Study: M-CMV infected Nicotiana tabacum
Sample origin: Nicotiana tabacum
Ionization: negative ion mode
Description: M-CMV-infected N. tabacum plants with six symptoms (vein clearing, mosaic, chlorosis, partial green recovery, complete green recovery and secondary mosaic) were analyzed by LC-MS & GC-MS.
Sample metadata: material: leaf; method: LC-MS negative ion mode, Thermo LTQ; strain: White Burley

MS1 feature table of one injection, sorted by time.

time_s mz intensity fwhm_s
164 546.8 6.0e2 6
164 316.0 5.1e2 12
164 937.1 5.0e2 4
164 418.3 6.7e2 2
164 341.2 6.2e2 3
164 526.2 5.1e2 3
165 367.1 3.1e3 4
165 243.1 2.1e3 2
165 565.0 1.7e3 4
165 259.0 8.4e2 10
165 535.3 5.7e2 7
165 855.4 4.7e2 8
165 351.2 9.2e2 3
165 471.2 7.0e2 4
166 347.1 2.1e3 2
166 291.2 6.6e2 2
166 501.0 1.5e3 2
166 405.1 8.7e2 7
166 224.1 7.7e2 6
166 428.4 5.1e2 3
166 514.3 5.0e2 10
167 494.3 1.5e3 3
167 449.2 1.4e3 5
167 510.4 8.0e2 2
167 533.5 5.8e2 4
167 411.1 5.0e2 9
167 521.3 4.7e2 2
167 388.2 2.2e3 3
167 387.1 7.6e2 4
167 549.1 5.7e2 3
167 204.2 5.6e2 37
167 682.6 4.8e2 4
167 592.7 4.7e2 4
168 395.1 7.3e2 3
168 462.4 6.8e2 2
168 282.5 5.9e2 5
168 460.3 5.9e2 5
168 272.4 5.4e2 19
168 270.7 5.1e2 3
168 156.2 7.7e2 14
